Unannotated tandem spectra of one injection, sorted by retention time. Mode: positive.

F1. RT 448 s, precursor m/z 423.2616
134.988 <10.2>
152.999 <43.7>
162.984 <32.8>
180.995 <100.0>
181.998 <4.3>
199.006 <16.7>
237.058 <5.0>

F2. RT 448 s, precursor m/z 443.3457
177.034 <1.5>
179.073 <6.4>
180.995 <1.1>
259.041 <5.3>
277.053 <1.0>
287.109 <1.3>
315.105 <7.5>
333.116 <4.4>
343.174 <1.6>
345.188 <0.8>
371.169 <1.7>
389.181 <10.2>
390.183 <1.3>
443.346 <100.0>

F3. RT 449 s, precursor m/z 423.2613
134.988 <10.2>
152.999 <45.5>
162.983 <35.7>
180.995 <100.0>
181.998 <4.3>
199.005 <16.4>
237.059 <4.7>

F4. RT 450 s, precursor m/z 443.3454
177.033 <0.8>
179.073 <3.5>
259.041 <2.9>
287.110 <0.8>
315.105 <4.0>
333.116 <2.4>
343.175 <1.0>
371.170 <1.0>
389.180 <5.7>
390.184 <0.6>
443.346 <100.0>

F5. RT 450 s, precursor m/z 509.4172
71.087 <7.9>
85.103 <17.7>
89.062 <100.0>
99.119 <9.9>
133.090 <98.6>
177.117 <35.6>
183.216 <11.3>
296.201 <62.1>
296.703 <16.7>
327.209 <10.2>
367.093 <11.7>
369.182 <7.2>
441.167 <15.3>
507.325 <17.3>

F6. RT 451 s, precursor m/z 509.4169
85.103 <19.4>
89.062 <100.0>
105.036 <7.4>
133.089 <99.9>
134.091 <8.1>
177.117 <44.2>
183.213 <8.1>
239.153 <7.3>
274.185 <7.4>
296.202 <43.7>
327.208 <11.0>
367.091 <12.7>
441.162 <10.5>
507.322 <14.4>

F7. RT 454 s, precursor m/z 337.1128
105.037 <6.3>
126.049 <4.8>
161.069 <8.0>
179.007 <5.3>
189.048 <6.4>
197.020 <5.1>
207.058 <13.6>
215.027 <6.8>
233.075 <12.3>
249.122 <5.7>
251.087 <16.1>
277.101 <9.3>
318.213 <10.6>
337.113 <100.0>

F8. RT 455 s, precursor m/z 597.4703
71.087 <7.1>
73.067 <5.7>
85.103 <7.3>
89.062 <67.1>
127.151 <8.9>
133.089 <100.0>
134.092 <7.0>
177.115 <32.7>
183.214 <16.6>
375.148 <19.1>
415.262 <5.7>
473.225 <13.3>
595.264 <66.6>
595.367 <5.8>

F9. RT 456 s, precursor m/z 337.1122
149.064 <4.8>
150.065 <3.7>
163.034 <3.8>
179.004 <3.4>
207.060 <6.9>
215.032 <3.4>
249.120 <4.8>
251.084 <6.8>
277.101 <5.2>
335.191 <5.0>
337.112 <100.0>

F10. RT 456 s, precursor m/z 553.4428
85.104 <14.3>
89.062 <86.5>
113.135 <4.7>
127.151 <6.9>
133.089 <100.0>
134.091 <7.7>
141.168 <5.0>
177.116 <31.8>
183.214 <11.2>
221.142 <4.6>
271.272 <5.2>
327.206 <5.0>
371.233 <7.6>
551.347 <11.2>

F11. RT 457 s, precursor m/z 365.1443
105.036 <6.1>
207.061 <5.2>
215.028 <4.8>
243.105 <12.0>
251.086 <7.4>
362.741 <5.5>
363.246 <5.7>
365.144 <100.0>

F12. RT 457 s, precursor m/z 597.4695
85.104 <8.5>
89.062 <28.2>
113.134 <3.8>
133.090 <45.9>
177.117 <16.5>
183.215 <6.6>
261.118 <5.8>
371.241 <3.3>
375.150 <29.3>
376.157 <6.1>
396.374 <3.2>
473.224 <17.4>
563.335 <3.4>
595.264 <100.0>

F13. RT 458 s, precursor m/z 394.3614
85.104 <20.3>
89.062 <70.8>
133.090 <100.0>
134.094 <9.3>
151.098 <38.0>
177.118 <20.2>
195.127 <68.6>
196.134 <14.3>
377.339 <15.0>

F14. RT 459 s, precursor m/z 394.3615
71.088 <15.8>
85.104 <20.0>
89.062 <64.7>
107.072 <12.9>
133.089 <100.0>
151.101 <17.2>
177.115 <7.8>
195.127 <67.4>
285.076 <7.6>
377.332 <7.6>
378.339 <7.6>

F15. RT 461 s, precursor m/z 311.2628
83.087 <5.0>
95.054 <6.5>
105.035 <55.8>
121.030 <4.9>
149.063 <100.0>
311.263 <25.7>

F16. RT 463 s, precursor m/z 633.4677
89.062 <1.1>
134.092 <0.6>
261.116 <2.5>
262.119 <1.3>
337.111 <2.8>
409.136 <1.8>
410.137 <3.1>
508.215 <2.1>
630.251 <12.0>
630.401 <0.8>
631.253 <6.2>
631.355 <0.6>
631.450 <1.4>
633.469 <100.0>

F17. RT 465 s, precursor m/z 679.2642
337.112 <54.2>
338.115 <9.2>
365.144 <100.0>
366.148 <20.0>
367.150 <4.3>
677.495 <74.4>

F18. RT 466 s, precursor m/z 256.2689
74.061 <2.4>
88.078 <7.7>
102.093 <11.5>
172.175 <2.4>
256.269 <100.0>

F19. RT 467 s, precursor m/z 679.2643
337.112 <46.9>
338.115 <10.2>
365.144 <91.4>
366.147 <23.9>
677.495 <100.0>

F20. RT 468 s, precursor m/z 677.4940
337.112 <37.7>
338.115 <5.7>
365.143 <82.0>
366.147 <15.9>
677.494 <100.0>

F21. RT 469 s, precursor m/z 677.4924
337.112 <42.7>
338.116 <7.2>
365.143 <100.0>
366.146 <17.8>
677.494 <82.1>

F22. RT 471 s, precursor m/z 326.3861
184.211 <3.9>
186.226 <16.6>
187.231 <2.1>
326.385 <100.0>

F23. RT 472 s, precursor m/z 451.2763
85.100 <2.2>
133.089 <3.2>
229.161 <3.8>
233.159 <2.9>
239.155 <3.9>
395.211 <6.0>
396.216 <3.1>
451.276 <100.0>

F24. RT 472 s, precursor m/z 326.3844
105.036 <2.5>
186.226 <21.9>
187.229 <3.0>
326.385 <100.0>

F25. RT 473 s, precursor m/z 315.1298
105.036 <35.8>
149.063 <100.0>
150.066 <10.5>

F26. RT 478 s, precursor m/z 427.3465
105.036 <5.8>
107.091 <5.4>
159.121 <6.6>
179.006 <5.5>
180.992 <6.4>
215.030 <6.8>
311.302 <21.7>
381.323 <18.4>
382.327 <8.0>
427.346 <100.0>

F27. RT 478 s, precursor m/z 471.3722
113.024 <4.1>
149.064 <7.0>
189.115 <6.6>
219.177 <4.0>
411.331 <3.8>
437.350 <10.2>
469.351 <5.5>
471.375 <100.0>

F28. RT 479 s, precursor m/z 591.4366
411.370 <100.0>
412.374 <33.0>
413.378 <5.5>
429.381 <3.2>
589.439 <42.2>

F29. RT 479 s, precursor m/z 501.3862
149.063 <0.9>
161.101 <0.8>
411.372 <1.3>
499.350 <1.1>
499.385 <1.1>
501.386 <100.0>

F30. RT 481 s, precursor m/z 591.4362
411.371 <100.0>
412.373 <29.5>
413.378 <5.6>
589.440 <29.3>

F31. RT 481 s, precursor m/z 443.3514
95.086 <63.3>
121.104 <55.3>
133.101 <76.1>
179.073 <50.0>
199.151 <44.7>
257.197 <45.7>
259.041 <47.9>
283.180 <45.2>
315.111 <47.3>
389.180 <100.0>
441.325 <84.5>

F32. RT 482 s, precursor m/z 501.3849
121.067 <2.5>
215.024 <1.6>
499.372 <2.1>
501.385 <100.0>

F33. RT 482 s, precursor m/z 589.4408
133.087 <1.1>
317.181 <0.8>
411.370 <26.6>
412.370 <4.8>
589.439 <100.0>

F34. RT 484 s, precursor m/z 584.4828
85.103 <30.5>
89.061 <63.8>
133.088 <100.0>
177.117 <32.4>
197.231 <21.1>
221.141 <11.0>
267.160 <21.8>
337.110 <27.2>
371.237 <12.6>
395.210 <12.2>
568.464 <17.7>
584.482 <10.6>

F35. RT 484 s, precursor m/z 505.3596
156.079 <2.1>
285.074 <2.0>
502.305 <2.5>
502.390 <48.1>
503.342 <4.9>
503.389 <12.2>
505.359 <100.0>

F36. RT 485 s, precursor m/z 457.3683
109.103 <6.6>
121.106 <7.4>
135.122 <8.8>
149.062 <7.4>
193.163 <8.6>
215.146 <7.7>
403.340 <9.2>
421.353 <65.4>
422.359 <22.1>
423.355 <7.9>
437.345 <15.5>
439.363 <20.6>
440.365 <8.7>
455.360 <100.0>

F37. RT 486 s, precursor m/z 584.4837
89.061 <55.1>
117.094 <34.5>
133.088 <100.0>
337.104 <31.4>
567.459 <29.9>

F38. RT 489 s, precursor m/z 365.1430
105.036 <3.4>
243.103 <5.4>
365.143 <100.0>

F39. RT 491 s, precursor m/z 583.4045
117.092 <3.5>
133.089 <1.8>
175.134 <2.0>
180.993 <2.0>
233.180 <2.2>
263.000 <4.8>
267.161 <7.1>
337.113 <3.1>
558.029 <3.2>
581.418 <3.6>
583.404 <100.0>

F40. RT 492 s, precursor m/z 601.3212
179.071 <10.5>
259.039 <15.9>
315.103 <36.5>
316.106 <3.6>
365.141 <4.7>
471.184 <8.4>
499.252 <8.2>
500.252 <3.8>
501.265 <4.0>
527.247 <13.9>
528.252 <3.6>
545.257 <17.7>
546.257 <4.4>
601.323 <100.0>

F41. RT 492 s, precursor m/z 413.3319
105.036 <5.0>
149.061 <7.0>
413.331 <100.0>

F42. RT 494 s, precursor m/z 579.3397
152.998 <6.5>
162.982 <6.5>
180.993 <47.0>
199.004 <8.7>
216.994 <6.8>
219.009 <9.6>
235.004 <33.4>
237.056 <9.1>
244.989 <18.9>
263.000 <100.0>
264.003 <9.5>
319.064 <13.5>
375.126 <5.7>
449.200 <7.0>

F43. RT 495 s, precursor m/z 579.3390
152.998 <7.7>
162.982 <8.1>
180.993 <44.4>
199.004 <9.4>
216.993 <8.1>
219.009 <9.4>
235.005 <39.8>
237.057 <8.5>
244.989 <19.1>
263.000 <100.0>
264.003 <9.0>
319.064 <13.3>
375.127 <5.0>
449.200 <6.2>

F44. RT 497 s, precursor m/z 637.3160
147.120 <6.0>
239.050 <3.3>
337.030 <23.3>
338.033 <3.1>
393.093 <33.4>
394.096 <5.5>
469.127 <4.9>
525.189 <29.7>
526.192 <7.9>
581.253 <100.0>
582.256 <32.0>
583.259 <5.7>
637.316 <40.6>

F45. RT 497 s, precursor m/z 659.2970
391.169 <0.9>
581.252 <1.2>
582.254 <1.1>
583.257 <2.6>
601.317 <3.3>
602.321 <1.3>
637.310 <0.8>
639.315 <2.2>
656.447 <0.8>
657.462 <4.9>
659.298 <100.0>

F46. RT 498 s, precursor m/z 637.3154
147.119 <7.9>
239.051 <4.8>
337.029 <25.9>
338.032 <3.9>
393.093 <35.9>
394.096 <6.2>
469.126 <4.9>
525.189 <33.1>
526.193 <7.9>
581.252 <100.0>
582.255 <32.2>
583.257 <5.8>
637.315 <36.9>

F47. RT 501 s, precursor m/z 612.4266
117.093 <2.9>
180.993 <4.2>
269.138 <2.1>
283.269 <3.2>
315.102 <5.0>
315.159 <1.5>
317.169 <1.7>
389.178 <2.1>
409.133 <1.6>
459.185 <1.8>
609.350 <3.4>
609.411 <2.1>
610.354 <3.8>
612.424 <100.0>

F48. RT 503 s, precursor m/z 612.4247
117.093 <2.8>
180.996 <4.4>
259.037 <3.0>
269.145 <2.5>
275.034 <2.0>
283.267 <2.8>
315.100 <3.9>
317.173 <2.0>
389.173 <2.9>
389.255 <2.8>
609.353 <6.0>
609.417 <1.9>
610.346 <2.8>
612.424 <100.0>

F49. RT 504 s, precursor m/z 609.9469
117.093 <58.9>
175.137 <45.9>
177.116 <48.6>
180.991 <63.7>
337.112 <52.4>
417.247 <49.2>
505.349 <55.1>
553.292 <41.1>
563.386 <43.2>
607.388 <46.5>
607.440 <100.0>

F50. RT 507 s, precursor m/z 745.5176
133.091 <1.7>
309.288 <2.4>
310.288 <2.5>
337.110 <3.5>
365.143 <2.4>
743.503 <2.0>
745.517 <100.0>

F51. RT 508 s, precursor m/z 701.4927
117.092 <1.0>
310.285 <1.5>
337.104 <1.1>
365.137 <4.2>
699.453 <1.6>
701.492 <100.0>

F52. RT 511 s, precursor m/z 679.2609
337.110 <45.6>
338.115 <8.7>
365.142 <100.0>
366.146 <21.9>

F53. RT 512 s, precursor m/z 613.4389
317.178 <2.5>
337.106 <1.8>
610.355 <1.9>
611.358 <3.0>
611.417 <19.0>
611.911 <11.3>
613.436 <100.0>

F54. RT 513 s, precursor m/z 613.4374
317.175 <8.1>
331.183 <2.5>
337.114 <3.5>
610.356 <2.8>
610.398 <2.7>
610.448 <3.0>
611.417 <17.9>
611.915 <15.1>
613.437 <100.0>

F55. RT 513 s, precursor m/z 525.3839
211.096 <3.9>
522.603 <7.2>
523.368 <16.7>
523.611 <4.6>
525.383 <100.0>

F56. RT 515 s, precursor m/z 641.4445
105.036 <1.0>
117.094 <3.1>
157.105 <2.3>
175.139 <1.5>
233.178 <1.4>
313.199 <1.1>
325.203 <3.8>
337.111 <5.1>
389.253 <1.6>
447.295 <1.4>
638.436 <1.5>
639.403 <1.5>
639.447 <1.9>
641.446 <100.0>

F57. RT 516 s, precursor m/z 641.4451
117.094 <3.4>
175.136 <1.9>
303.144 <1.2>
325.203 <3.4>
331.216 <1.6>
337.109 <3.9>
447.293 <2.2>
448.311 <1.0>
505.340 <1.3>
621.424 <1.2>
638.933 <1.1>
639.415 <1.4>
639.451 <1.8>
641.444 <100.0>

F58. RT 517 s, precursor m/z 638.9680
117.092 <100.0>
175.136 <73.4>
233.178 <33.3>
255.160 <31.5>
325.203 <80.6>
326.210 <43.5>
331.196 <34.9>
337.108 <76.2>
338.108 <40.7>
389.255 <42.3>
447.297 <49.4>
505.346 <36.1>
621.425 <31.2>
635.483 <28.7>

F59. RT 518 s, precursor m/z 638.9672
117.094 <20.3>
175.134 <31.5>
261.116 <14.8>
325.203 <54.5>
337.108 <100.0>
389.252 <38.0>
447.307 <19.8>
505.349 <30.3>
563.376 <25.5>
581.253 <15.4>
621.415 <31.9>
635.487 <15.2>
636.490 <18.4>
637.438 <39.9>

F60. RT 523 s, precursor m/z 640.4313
115.077 <4.0>
325.204 <14.9>
326.208 <7.4>
337.108 <14.9>
581.265 <3.3>
637.442 <4.4>
637.518 <6.9>
638.435 <5.6>
640.435 <100.0>

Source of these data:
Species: Homo sapiens
Acquired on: maXis
Preparation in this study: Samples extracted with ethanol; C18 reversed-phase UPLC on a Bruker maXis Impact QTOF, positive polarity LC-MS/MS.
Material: oral cavity swab
Method: C18 RP-UPLC maXis Impact positive mode
Clinical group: healthy late preterm infant
Keywords: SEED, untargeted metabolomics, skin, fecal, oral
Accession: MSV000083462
